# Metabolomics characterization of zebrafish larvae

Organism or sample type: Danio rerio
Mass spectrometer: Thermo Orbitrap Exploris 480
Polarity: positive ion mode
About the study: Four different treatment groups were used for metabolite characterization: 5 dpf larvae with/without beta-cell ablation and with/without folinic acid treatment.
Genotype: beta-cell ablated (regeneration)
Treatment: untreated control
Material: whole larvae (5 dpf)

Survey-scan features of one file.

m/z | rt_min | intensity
635.087 | 2.73 | 7.3e4
92.950 | 2.74 | 2.9e5
503.207 | 2.74 | 2.3e5
329.189 | 2.74 | 1.9e5
93.062 | 2.74 | 1.4e5
216.044 | 2.74 | 9.2e4
297.036 | 2.75 | 2.0e5
237.170 | 2.75 | 7.2e4
193.143 | 2.76 | 5.3e5
796.511 | 2.76 | 1.3e5
218.139 | 2.76 | 9.3e4
256.191 | 2.76 | 8.9e4
201.112 | 2.76 | 8.3e4
230.175 | 2.77 | 5.9e5
214.180 | 2.77 | 4.9e5
259.154 | 2.77 | 4.1e5
750.471 | 2.77 | 3.6e5
159.113 | 2.77 | 3.4e5
307.071 | 2.77 | 2.2e5
472.280 | 2.77 | 2.1e5
277.165 | 2.77 | 2.0e5
210.170 | 2.77 | 2.0e5
174.149 | 2.77 | 1.9e5
294.191 | 2.77 | 1.8e5
416.155 | 2.77 | 1.7e5
596.127 | 2.77 | 1.7e5
788.664 | 2.77 | 1.7e5
215.128 | 2.77 | 1.7e5
294.155 | 2.77 | 1.7e5
313.075 | 2.77 | 1.4e5
219.113 | 2.77 | 1.3e5
281.196 | 2.77 | 1.2e5
649.094 | 2.77 | 1.2e5
634.417 | 2.77 | 1.2e5
532.313 | 2.77 | 1.2e5
663.769 | 2.77 | 1.2e5
653.427 | 2.77 | 9.5e4
338.217 | 2.77 | 9.1e4
186.112 | 2.77 | 9.0e4
274.165 | 2.77 | 8.0e4
280.049 | 2.77 | 8.0e4
144.982 | 2.78 | 5.3e5
260.149 | 2.78 | 2.4e5
342.249 | 2.78 | 2.0e5
556.255 | 2.78 | 1.9e5
724.455 | 2.78 | 1.8e5
225.112 | 2.78 | 1.8e5
348.127 | 2.78 | 1.6e5
305.153 | 2.78 | 1.5e5
722.439 | 2.78 | 1.5e5
792.577 | 2.78 | 1.3e5
850.519 | 2.78 | 1.3e5
388.227 | 2.78 | 1.1e5
675.440 | 2.78 | 1.1e5
298.222 | 2.78 | 9.4e4
333.144 | 2.78 | 9.3e4
678.443 | 2.78 | 9.0e4
325.222 | 2.78 | 8.3e4
262.165 | 2.78 | 8.3e4
243.123 | 2.78 | 8.1e4
190.090 | 2.78 | 8.0e4
176.071 | 2.78 | 7.7e4
651.535 | 2.80 | 5.2e5
302.171 | 2.80 | 4.7e5
309.052 | 2.80 | 3.3e5
565.139 | 2.80 | 2.6e5
820.476 | 2.80 | 1.7e5
208.133 | 2.80 | 1.3e5
552.293 | 2.80 | 1.2e5
363.220 | 2.80 | 1.2e5
281.086 | 2.80 | 1.2e5
245.059 | 2.80 | 1.2e5
386.275 | 2.80 | 1.1e5
366.137 | 2.80 | 1.1e5
448.191 | 2.80 | 8.6e4
708.130 | 2.80 | 8.6e4
189.123 | 2.80 | 8.2e4
108.056 | 2.81 | 5.2e5
422.384 | 2.81 | 3.7e5
222.070 | 2.81 | 3.2e5
366.202 | 2.81 | 2.9e5
876.537 | 2.81 | 2.8e5
285.221 | 2.81 | 2.4e5
247.111 | 2.81 | 1.7e5
296.170 | 2.81 | 1.5e5
756.481 | 2.81 | 1.5e5
254.160 | 2.81 | 1.4e5
444.260 | 2.81 | 1.1e5
447.182 | 2.81 | 9.5e4
693.120 | 2.81 | 9.2e4
741.480 | 2.81 | 9.0e4
257.138 | 2.81 | 8.0e4
430.301 | 2.81 | 7.5e4
380.182 | 2.82 | 4.6e5
536.253 | 2.82 | 4.0e5
239.103 | 2.82 | 2.3e5
288.219 | 2.82 | 1.8e5
297.080 | 2.82 | 1.5e5
248.095 | 2.82 | 1.3e5
841.716 | 2.82 | 1.3e5
814.523 | 2.82 | 1.3e5
266.106 | 2.82 | 1.2e5
719.467 | 2.82 | 1.1e5
379.362 | 2.82 | 1.1e5
620.364 | 2.82 | 1.0e5
204.123 | 2.82 | 1.0e5
702.471 | 2.82 | 9.5e4
398.275 | 2.82 | 8.8e4
674.440 | 2.82 | 8.2e4
780.481 | 2.82 | 7.6e4
257.092 | 2.83 | 4.9e5
198.149 | 2.83 | 3.6e5
547.194 | 2.83 | 3.4e5
333.173 | 2.83 | 3.1e5
216.159 | 2.83 | 2.6e5
205.159 | 2.83 | 2.4e5
268.089 | 2.83 | 2.2e5
245.138 | 2.83 | 1.5e5
752.485 | 2.83 | 1.5e5
315.173 | 2.83 | 1.5e5
801.684 | 2.83 | 1.3e5
272.259 | 2.83 | 1.3e5
354.058 | 2.83 | 1.3e5
763.492 | 2.83 | 1.1e5
148.039 | 2.83 | 1.1e5
356.132 | 2.83 | 9.6e4
432.223 | 2.83 | 9.3e4
154.043 | 2.83 | 8.0e4
580.147 | 2.84 | 4.9e5
299.103 | 2.84 | 4.6e5
313.148 | 2.84 | 3.8e5
447.132 | 2.84 | 3.7e5
286.102 | 2.84 | 3.6e5
324.138 | 2.84 | 3.5e5
298.101 | 2.84 | 2.9e5
759.638 | 2.84 | 2.0e5
200.164 | 2.84 | 1.9e5
85.076 | 2.84 | 1.7e5
459.146 | 2.84 | 1.6e5
209.138 | 2.84 | 1.6e5
101.071 | 2.84 | 1.6e5
476.149 | 2.84 | 1.5e5
716.450 | 2.84 | 1.5e5
253.164 | 2.84 | 1.3e5
316.112 | 2.84 | 1.3e5
478.164 | 2.84 | 1.2e5
612.410 | 2.84 | 1.1e5
443.170 | 2.84 | 1.1e5
430.244 | 2.84 | 1.1e5
304.121 | 2.84 | 8.7e4
708.422 | 2.84 | 8.2e4
596.334 | 2.85 | 7.5e5
414.297 | 2.85 | 6.8e5
378.358 | 2.85 | 4.8e5
361.331 | 2.85 | 4.2e5
270.191 | 2.85 | 3.0e5
548.160 | 2.85 | 2.1e5
379.300 | 2.85 | 2.0e5
331.158 | 2.85 | 1.9e5
676.455 | 2.85 | 1.8e5
529.364 | 2.85 | 1.8e5
361.107 | 2.85 | 1.6e5
358.111 | 2.85 | 1.1e5
694.465 | 2.85 | 1.1e5
258.170 | 2.85 | 1.0e5
114.091 | 2.86 | 7.3e5
474.358 | 2.86 | 6.3e5
433.167 | 2.86 | 5.6e5
762.529 | 2.86 | 4.7e5
434.174 | 2.86 | 4.6e5
839.560 | 2.86 | 4.4e5
887.563 | 2.86 | 3.9e5
358.140 | 2.86 | 3.0e5
533.325 | 2.86 | 2.6e5
466.410 | 2.86 | 2.2e5
636.423 | 2.86 | 2.1e5
160.133 | 2.86 | 2.1e5
397.311 | 2.86 | 1.8e5
620.392 | 2.86 | 1.7e5
432.250 | 2.86 | 1.7e5
267.180 | 2.86 | 1.7e5
328.233 | 2.86 | 1.6e5
314.218 | 2.86 | 1.4e5
622.407 | 2.86 | 1.4e5
510.436 | 2.86 | 1.4e5
653.548 | 2.86 | 1.3e5
423.387 | 2.86 | 1.3e5
284.295 | 2.86 | 1.2e5
340.233 | 2.86 | 1.2e5
862.560 | 2.86 | 1.2e5
284.207 | 2.86 | 1.0e5
376.223 | 2.86 | 8.6e4
570.285 | 2.88 | 7.5e5
359.258 | 2.88 | 6.3e5
457.364 | 2.88 | 6.0e5
483.379 | 2.88 | 5.6e5
278.088 | 2.88 | 5.4e5
580.361 | 2.88 | 5.4e5
482.324 | 2.88 | 5.2e5
556.302 | 2.88 | 5.1e5
184.073 | 2.88 | 5.0e5
377.157 | 2.88 | 4.8e5
508.341 | 2.88 | 4.2e5
489.370 | 2.88 | 4.0e5
636.315 | 2.88 | 3.8e5
371.327 | 2.88 | 3.4e5
546.355 | 2.88 | 3.3e5
437.338 | 2.88 | 3.3e5
666.434 | 2.88 | 3.1e5
392.280 | 2.88 | 3.0e5
448.344 | 2.88 | 3.0e5
528.272 | 2.88 | 2.9e5
386.326 | 2.88 | 2.8e5
385.274 | 2.88 | 2.7e5
396.311 | 2.88 | 2.7e5
548.307 | 2.88 | 2.5e5
503.348 | 2.88 | 2.5e5
606.377 | 2.88 | 2.5e5
504.281 | 2.88 | 2.5e5
481.364 | 2.88 | 2.4e5
603.293 | 2.88 | 2.4e5
315.135 | 2.88 | 2.4e5
594.377 | 2.88 | 2.3e5
422.327 | 2.88 | 2.2e5
584.334 | 2.88 | 2.2e5
480.279 | 2.88 | 2.0e5
179.078 | 2.88 | 2.0e5
142.087 | 2.88 | 1.9e5
524.335 | 2.88 | 1.9e5
636.388 | 2.88 | 1.8e5
465.369 | 2.88 | 1.6e5
310.131 | 2.88 | 1.4e5
463.352 | 2.88 | 1.3e5
418.295 | 2.88 | 1.3e5
283.206 | 2.88 | 1.3e5
863.565 | 2.88 | 1.2e5
176.074 | 2.88 | 1.2e5
812.541 | 2.88 | 1.1e5
416.254 | 2.88 | 1.0e5
438.298 | 2.88 | 9.8e4
880.512 | 2.89 | 5.8e5
808.513 | 2.89 | 5.6e5
516.309 | 2.89 | 5.5e5
308.070 | 2.89 | 5.4e5
372.311 | 2.89 | 5.3e5
413.337 | 2.89 | 5.1e5
489.096 | 2.89 | 4.6e5
445.107 | 2.89 | 4.2e5
358.295 | 2.89 | 3.9e5
335.189 | 2.89 | 3.8e5
370.295 | 2.89 | 3.8e5
256.090 | 2.89 | 3.7e5
356.280 | 2.89 | 3.4e5
636.359 | 2.89 | 3.3e5
556.339 | 2.89 | 3.3e5
387.321 | 2.89 | 3.0e5
360.363 | 2.89 | 2.9e5
268.118 | 2.89 | 2.8e5
680.386 | 2.89 | 2.8e5
592.333 | 2.89 | 2.5e5
596.355 | 2.89 | 2.3e5
361.274 | 2.89 | 2.3e5
448.036 | 2.89 | 2.3e5
435.322 | 2.89 | 2.2e5
240.232 | 2.89 | 2.2e5
454.293 | 2.89 | 2.2e5
478.293 | 2.89 | 2.1e5
621.304 | 2.89 | 2.1e5
368.280 | 2.89 | 1.9e5
492.308 | 2.89 | 1.9e5
553.201 | 2.89 | 1.9e5
462.322 | 2.89 | 1.9e5
366.264 | 2.89 | 1.8e5
407.290 | 2.89 | 1.8e5
243.059 | 2.89 | 1.6e5
344.280 | 2.89 | 1.6e5
273.181 | 2.89 | 1.6e5
359.290 | 2.89 | 1.5e5
480.308 | 2.89 | 1.5e5
601.335 | 2.89 | 1.5e5
429.370 | 2.89 | 1.5e5
506.325 | 2.89 | 1.4e5
721.587 | 2.89 | 1.3e5
390.264 | 2.89 | 1.3e5
455.348 | 2.89 | 1.3e5
510.356 | 2.89 | 1.2e5
622.371 | 2.89 | 1.1e5
265.165 | 2.89 | 1.1e5
304.158 | 2.89 | 1.0e5
405.357 | 2.89 | 9.9e4
312.202 | 2.89 | 8.9e4
382.295 | 2.89 | 8.5e4
362.335 | 2.89 | 7.8e4
421.317 | 2.90 | 4.2e5
508.221 | 2.90 | 3.2e5
630.422 | 2.90 | 2.6e5
181.027 | 2.90 | 2.5e5
350.171 | 2.90 | 2.4e5
524.299 | 2.90 | 2.3e5
320.106 | 2.90 | 2.1e5
363.269 | 2.90 | 2.1e5
208.097 | 2.90 | 2.0e5
165.091 | 2.90 | 2.0e5
381.276 | 2.90 | 1.9e5
230.140 | 2.90 | 1.8e5
196.097 | 2.90 | 1.6e5
304.300 | 2.90 | 1.6e5
410.290 | 2.90 | 1.6e5
628.406 | 2.90 | 1.5e5
392.218 | 2.90 | 1.5e5
314.181 | 2.90 | 1.3e5
235.118 | 2.90 | 1.3e5
564.307 | 2.90 | 1.2e5
94.065 | 2.90 | 1.1e5
414.322 | 2.90 | 8.3e4
191.091 | 2.91 | 2.0e5
382.259 | 2.92 | 9.5e4
330.227 | 2.92 | 8.4e4
394.233 | 2.92 | 8.4e4
577.369 | 2.92 | 8.4e4
324.130 | 2.92 | 7.7e4
346.132 | 2.92 | 7.3e4
165.051 | 2.93 | 2.2e5
245.186 | 2.93 | 1.6e5
140.002 | 2.93 | 1.3e5
401.262 | 2.93 | 1.3e5
467.301 | 2.93 | 1.1e5
377.284 | 2.93 | 1.0e5
364.142 | 2.93 | 1.0e5
156.077 | 2.93 | 9.4e4
277.158 | 2.93 | 8.8e4
696.438 | 2.93 | 7.5e4
432.134 | 2.94 | 3.3e5
330.337 | 2.94 | 2.2e5
317.305 | 2.94 | 2.0e5
197.092 | 2.94 | 1.7e5
226.129 | 2.94 | 1.5e5
89.107 | 2.94 | 1.4e5
652.412 | 2.94 | 1.2e5
399.247 | 2.94 | 1.1e5
421.259 | 2.94 | 9.7e4
238.094 | 2.94 | 9.3e4
350.121 | 2.94 | 9.2e4
379.249 | 2.94 | 8.8e4
445.288 | 2.94 | 8.6e4
423.275 | 2.94 | 8.5e4
345.221 | 2.95 | 7.4e5
850.560 | 2.95 | 2.0e5
302.086 | 2.95 | 1.8e5
608.387 | 2.95 | 1.6e5
72.081 | 2.95 | 1.4e5
334.332 | 2.95 | 9.5e4
443.273 | 2.95 | 8.3e4
746.533 | 2.97 | 4.5e5
564.359 | 2.97 | 2.0e5
692.407 | 2.97 | 1.1e5
736.432 | 2.97 | 8.0e4
788.547 | 2.98 | 1.8e5
648.380 | 2.98 | 1.2e5
383.331 | 2.98 | 8.6e4
231.084 | 2.98 | 7.3e4
476.307 | 2.99 | 3.5e5
316.212 | 2.99 | 2.5e5
854.576 | 2.99 | 1.6e5
295.165 | 2.99 | 7.5e4
604.355 | 3.00 | 1.5e5
334.059 | 3.00 | 7.7e4
263.142 | 3.01 | 1.7e5
603.535 | 3.01 | 1.5e5
297.098 | 3.01 | 9.1e4
552.294 | 3.01 | 8.0e4
790.519 | 3.02 | 7.2e4
432.280 | 3.04 | 5.0e5
880.591 | 3.04 | 2.2e5
97.040 | 3.04 | 1.8e5
560.328 | 3.04 | 1.3e5
816.538 | 3.05 | 8.5e4
302.207 | 3.05 | 7.8e4
274.274 | 3.07 | 3.6e5
389.258 | 3.07 | 1.4e5
279.170 | 3.08 | 6.7e5
296.215 | 3.09 | 8.1e4
704.487 | 3.09 | 8.1e4
472.275 | 3.10 | 9.0e4
546.488 | 3.10 | 7.3e4
776.544 | 3.10 | 7.3e4
419.373 | 3.12 | 1.5e5
387.112 | 3.12 | 1.1e5
524.452 | 3.12 | 8.7e4
124.087 | 3.13 | 4.1e5
98.071 | 3.13 | 3.6e5
436.400 | 3.13 | 3.1e5
480.426 | 3.13 | 1.5e5
630.194 | 3.14 | 8.2e4
190.065 | 3.17 | 3.9e5
393.377 | 3.17 | 2.3e5
346.234 | 3.17 | 1.3e5
629.196 | 3.17 | 1.0e5
124.087 | 3.19 | 4.8e5
98.071 | 3.19 | 4.6e5
